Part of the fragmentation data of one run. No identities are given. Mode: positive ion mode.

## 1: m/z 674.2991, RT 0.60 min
[173.1277, 245]
[174.1315, 48]
[201.1243, 133]
[245.1129, 999]
[246.1133, 100]
[316.1498, 142]
[325.1031, 81]
[342.1273, 44]
[359.1535, 66]
[385.1699, 55]
[402.1979, 46]
[430.1957, 102]
[474.1828, 58]
[674.2994, 99]

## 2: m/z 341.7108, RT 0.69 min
[112.0772, 89]
[130.0481, 41]
[147.0748, 84]
[151.1231, 47]
[154.1220, 999]
[155.1248, 109]
[157.0971, 57]
[223.1796, 155]
[224.1852, 43]
[225.1597, 407]
[227.0972, 42]
[241.1897, 183]
[242.1922, 46]
[244.1286, 43]
[253.1551, 44]
[312.2263, 47]

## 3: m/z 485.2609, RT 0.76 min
[142.1221, 999]
[143.1259, 118]
[213.1598, 89]
[241.1534, 59]
[245.1132, 551]
[246.1158, 50]
[316.1476, 43]

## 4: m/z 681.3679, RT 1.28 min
[112.0868, 11]
[115.0848, 13]
[169.1322, 47]
[197.1264, 24]
[240.0997, 25]
[286.1758, 52]
[287.1761, 15]
[362.1448, 20]
[368.2057, 20]
[379.1681, 35]
[380.1743, 11]
[396.1989, 111]
[397.1983, 16]
[425.2534, 28]
[476.2198, 22]
[547.2953, 13]
[564.3232, 11]
[610.3268, 50]
[611.3333, 17]
[622.0252, 16]
[622.3240, 12]
[681.3674, 999]

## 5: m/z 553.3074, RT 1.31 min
[164.1054, 90]
[169.1339, 140]
[226.1207, 57]
[230.1401, 85]
[240.1460, 158]
[251.1128, 57]
[268.1410, 334]
[269.1404, 69]
[286.1764, 132]
[307.1664, 232]
[309.1786, 355]
[310.1839, 73]
[339.1872, 60]
[348.1709, 65]
[355.1862, 93]
[357.2043, 89]
[373.2020, 71]
[392.1944, 62]
[436.2672, 63]
[482.2694, 82]
[517.2377, 88]
[553.3096, 999]

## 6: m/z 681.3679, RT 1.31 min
[286.1773, 95]
[396.1957, 110]
[610.3394, 84]
[622.0237, 71]
[681.3689, 999]

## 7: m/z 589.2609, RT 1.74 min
[150.0927, 154]
[166.0889, 48]
[182.1172, 104]
[183.1220, 49]
[216.1224, 117]
[217.1246, 48]
[244.0961, 140]
[249.1351, 50]
[265.1604, 50]
[343.1650, 999]
[344.1675, 229]
[345.1761, 47]
[373.1733, 310]
[378.1826, 45]
[391.1847, 167]
[392.1855, 50]
[409.1997, 106]
[410.1996, 48]
[553.2387, 102]
[571.2509, 50]

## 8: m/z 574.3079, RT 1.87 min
[142.1222, 999]
[143.1240, 72]
[241.1910, 212]
[242.1970, 48]
[269.1857, 115]
[326.2090, 68]
[455.2546, 54]
[574.3108, 53]

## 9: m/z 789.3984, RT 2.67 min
[187.1448, 295]
[212.1020, 145]
[215.1378, 396]
[217.1184, 999]
[286.1766, 210]
[288.1210, 128]
[328.1497, 127]
[346.1628, 181]
[355.1969, 250]
[359.1562, 259]
[373.2086, 127]
[408.2249, 112]
[426.2365, 273]
[442.1924, 172]
[444.2486, 179]
[460.2037, 177]
[545.2961, 136]
[555.2775, 462]
[556.2779, 134]
[573.2892, 941]
[574.2917, 199]
[789.3983, 427]

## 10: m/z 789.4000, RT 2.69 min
[187.1436, 385]
[201.0870, 117]
[212.1018, 121]
[215.1389, 476]
[217.1181, 999]
[286.1771, 258]
[288.1180, 173]
[328.1536, 146]
[346.1591, 170]
[355.1977, 186]
[359.1560, 197]
[373.2089, 185]
[426.2361, 336]
[442.1925, 167]
[444.2433, 167]
[460.2022, 158]
[545.2957, 149]
[555.2776, 443]
[556.2798, 176]
[573.2885, 628]
[574.2881, 211]
[789.3989, 409]

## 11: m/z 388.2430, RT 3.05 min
[112.0741, 248]
[130.0853, 449]
[211.1430, 999]
[212.1464, 99]
[229.1516, 101]
[239.1374, 57]

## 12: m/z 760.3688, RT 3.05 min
[183.1483, 199]
[230.1121, 999]
[231.1140, 114]
[267.0965, 131]
[285.1075, 78]
[303.1172, 144]
[364.1471, 89]
[405.2144, 87]
[415.1967, 97]
[419.2302, 109]
[433.2066, 104]
[447.2231, 209]
[448.2228, 77]
[449.2372, 170]
[477.2329, 249]
[513.2498, 138]
[676.3314, 136]
[706.3408, 138]
[742.3580, 420]
[743.3610, 102]
[758.3713, 81]
[760.3704, 136]

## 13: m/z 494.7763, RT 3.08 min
[129.1010, 104]
[156.1369, 999]
[157.1400, 124]
[201.1577, 44]
[206.1166, 73]
[292.1272, 54]
[293.1109, 48]

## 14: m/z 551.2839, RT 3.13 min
[70.0652, 84]
[101.0698, 72]
[110.0700, 180]
[155.0908, 172]
[157.0956, 119]
[183.1477, 134]
[185.0896, 81]
[217.1165, 999]
[218.1193, 112]
[226.1173, 158]
[239.1301, 94]
[239.1721, 71]
[249.0963, 79]
[266.1232, 276]
[298.1738, 130]
[304.1480, 185]
[305.1568, 79]
[323.1688, 458]
[324.1729, 78]
[363.1769, 79]
[505.3090, 105]
[533.3030, 151]

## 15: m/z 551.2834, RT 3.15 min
[70.0647, 154]
[110.0698, 241]
[155.0912, 218]
[183.1475, 143]
[185.0899, 115]
[206.1158, 100]
[217.1159, 999]
[218.1184, 123]
[226.1170, 144]
[239.1711, 125]
[249.0958, 102]
[266.1217, 288]
[286.1369, 95]
[295.1709, 98]
[298.1721, 106]
[304.1471, 121]
[305.1576, 99]
[323.1682, 458]
[324.1710, 111]
[363.1737, 107]
[505.3083, 151]
[533.3029, 121]

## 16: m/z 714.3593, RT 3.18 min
[86.0953, 84]
[148.0586, 63]
[199.1780, 227]
[209.0892, 57]
[216.0961, 102]
[217.1153, 59]
[226.0798, 60]
[227.1728, 309]
[228.1316, 84]
[244.0901, 251]
[245.1104, 999]
[246.1140, 124]
[340.1470, 52]
[341.2148, 389]
[342.2170, 76]
[356.1403, 48]
[357.1726, 126]
[374.1522, 56]
[442.2607, 91]
[470.2561, 332]
[471.2603, 78]
[714.3601, 156]

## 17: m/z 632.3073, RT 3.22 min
[154.0848, 210]
[157.0934, 163]
[183.1503, 119]
[185.0923, 157]
[217.1160, 999]
[233.1476, 298]
[244.1273, 233]
[251.1389, 119]
[298.1730, 245]
[304.1484, 231]
[323.1700, 176]
[374.1393, 125]
[380.7098, 119]
[392.1512, 123]
[394.7030, 129]
[409.7045, 124]
[510.7747, 262]
[511.2790, 122]
[525.7747, 206]
[526.2787, 124]
[533.3006, 226]
[620.3353, 245]

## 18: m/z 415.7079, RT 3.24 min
[70.0645, 93]
[84.0431, 123]
[101.0692, 81]
[104.0511, 57]
[112.0844, 77]
[183.1198, 101]
[183.1458, 101]
[200.0993, 182]
[200.1478, 83]
[201.0851, 139]
[213.0846, 104]
[227.1113, 129]
[255.1046, 177]
[272.1315, 999]
[273.1336, 114]
[315.1731, 614]
[316.1767, 99]
[358.1503, 61]
[375.1757, 442]
[376.1787, 62]
[403.1705, 615]
[404.1725, 116]

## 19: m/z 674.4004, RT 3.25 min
[86.0948, 109]
[119.0803, 102]
[199.1775, 666]
[201.1212, 163]
[227.1716, 999]
[228.1746, 140]
[230.1102, 711]
[231.0954, 246]
[248.1211, 299]
[275.1476, 91]
[311.1674, 140]
[326.2393, 306]
[329.1772, 106]
[331.1559, 177]
[332.1433, 173]
[349.1658, 381]
[427.2882, 198]
[448.2364, 129]
[654.3193, 93]
[671.3424, 493]
[672.3429, 275]
[674.3980, 155]

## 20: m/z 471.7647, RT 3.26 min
[84.0434, 346]
[86.0947, 231]
[101.0695, 415]
[132.0998, 542]
[143.1156, 901]
[154.0834, 375]
[171.1103, 378]
[172.0932, 362]
[185.0894, 331]
[199.1171, 301]
[227.1109, 263]
[233.1456, 803]
[239.1443, 256]
[242.1519, 820]
[256.1508, 519]
[299.2137, 264]
[313.1926, 398]
[327.2099, 999]
[386.2433, 699]
[397.2129, 290]
[412.2591, 304]
[414.2403, 872]

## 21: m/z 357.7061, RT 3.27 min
[84.0427, 68]
[85.0274, 57]
[86.0942, 167]
[110.0695, 108]
[112.0844, 59]
[126.0890, 419]
[127.0920, 86]
[136.0725, 62]
[154.0834, 999]
[154.1183, 64]
[155.0863, 80]
[155.1150, 152]
[156.1134, 105]
[172.0934, 259]
[175.1175, 205]
[183.1089, 153]
[199.1754, 81]
[200.1354, 199]
[227.0999, 100]
[228.1301, 63]
[271.1740, 72]
[288.2003, 102]

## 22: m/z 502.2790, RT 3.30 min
[84.0785, 108]
[86.0942, 71]
[120.0786, 999]
[121.0817, 82]
[129.0994, 749]
[136.0727, 190]
[165.0506, 74]
[182.0780, 65]
[197.1239, 74]
[200.1368, 83]
[209.0872, 54]
[215.1367, 84]
[226.1154, 80]
[235.1023, 74]
[242.1451, 124]
[243.1294, 166]
[244.1261, 110]
[263.0999, 51]
[310.1695, 112]
[359.1501, 84]
[381.2065, 56]
[472.2301, 81]

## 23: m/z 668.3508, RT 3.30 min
[183.1091, 93]
[183.1458, 169]
[211.1039, 999]
[212.1067, 139]
[229.1143, 98]
[230.1093, 572]
[231.1129, 73]
[308.1558, 532]
[309.1573, 72]
[393.2431, 712]
[394.2434, 145]
[421.2377, 844]
[422.2396, 219]
[439.2477, 72]
[440.2446, 62]
[650.3390, 459]
[651.3416, 180]

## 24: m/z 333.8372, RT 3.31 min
[84.0793, 284]
[86.0950, 51]
[103.0524, 236]
[119.0473, 51]
[120.0780, 999]
[121.0803, 71]
[123.0409, 46]
[129.0995, 739]
[130.1023, 65]
[136.0727, 227]
[165.0509, 73]
[183.1089, 46]
[185.0522, 59]
[190.1190, 56]
[209.0875, 48]
[226.1146, 99]

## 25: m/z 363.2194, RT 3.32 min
[70.0643, 60]
[84.0789, 99]
[86.0945, 68]
[126.0889, 276]
[129.0994, 60]
[130.0839, 110]
[135.0647, 536]
[136.0715, 77]
[153.1357, 95]
[154.0833, 999]
[154.1186, 190]
[155.0851, 105]
[172.0933, 577]
[188.1022, 65]
[199.1421, 63]
[206.1135, 681]
[207.1183, 75]
[217.1497, 448]
[218.1540, 62]
[267.1635, 63]
[314.2012, 472]
[315.2064, 65]

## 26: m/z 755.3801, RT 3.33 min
[199.1046, 117]
[227.0980, 634]
[228.1000, 71]
[230.1093, 999]
[231.1114, 119]
[298.1706, 165]
[314.1299, 115]
[326.1648, 605]
[327.1689, 115]
[329.1759, 125]
[413.1969, 119]
[427.2118, 286]
[428.2156, 97]
[477.2707, 67]
[498.2829, 143]
[508.2675, 70]
[526.2780, 525]
[527.2801, 156]
[555.2670, 237]
[556.2690, 87]
[753.4496, 129]
[755.3803, 135]

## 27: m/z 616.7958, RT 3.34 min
[70.0642, 82]
[157.0939, 84]
[183.1454, 103]
[185.0878, 97]
[211.1392, 63]
[217.1137, 999]
[218.1165, 103]
[226.1135, 136]
[269.1010, 269]
[286.1325, 81]
[298.1702, 127]
[304.1440, 204]
[305.1499, 93]
[323.1648, 315]
[360.1611, 70]
[391.1647, 161]
[397.1576, 289]
[398.1588, 62]
[505.3045, 70]
[514.2767, 59]
[533.2975, 91]
[602.3181, 66]

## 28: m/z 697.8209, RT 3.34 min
[70.0641, 53]
[157.0936, 61]
[183.1460, 90]
[185.0883, 72]
[211.1395, 62]
[217.1136, 999]
[218.1167, 112]
[226.1134, 74]
[286.1336, 65]
[298.1699, 198]
[304.1436, 276]
[305.1496, 55]
[323.1645, 216]
[414.1700, 74]
[475.1663, 82]
[505.1749, 108]
[505.3038, 67]
[514.2763, 149]
[523.1871, 61]
[533.2967, 90]
[602.3179, 66]
[620.3292, 94]

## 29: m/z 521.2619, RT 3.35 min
[70.0640, 80]
[72.0796, 95]
[86.0948, 111]
[136.0724, 999]
[137.0754, 108]
[157.0945, 80]
[185.0898, 77]
[185.1614, 293]
[201.1187, 70]
[202.1145, 82]
[213.1557, 108]
[217.1151, 95]
[223.1007, 70]
[227.1089, 257]
[235.1377, 72]
[239.0974, 175]
[244.1362, 150]
[357.2177, 92]
[379.1992, 71]
[423.1746, 78]
[456.2883, 131]
[457.2861, 71]

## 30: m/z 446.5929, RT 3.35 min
[70.0646, 93]
[84.0425, 94]
[84.0793, 127]
[86.0950, 104]
[101.0687, 61]
[129.0990, 999]
[132.0986, 124]
[142.1192, 152]
[143.1154, 56]
[169.1296, 363]
[171.1109, 61]
[185.0887, 60]
[187.1404, 158]
[197.1245, 224]
[200.1342, 53]
[215.1350, 103]
[227.1076, 51]
[233.1443, 138]
[268.1595, 177]
[327.2071, 45]
[342.1720, 59]
[389.7251, 52]

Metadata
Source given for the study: food metagenome
MS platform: maXis
Preparation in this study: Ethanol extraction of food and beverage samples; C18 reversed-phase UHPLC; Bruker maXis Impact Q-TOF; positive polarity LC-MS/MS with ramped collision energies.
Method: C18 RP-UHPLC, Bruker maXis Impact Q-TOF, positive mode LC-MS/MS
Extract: ethanol
Material: food and beverage
Study: Global Foodomics dataset 3500
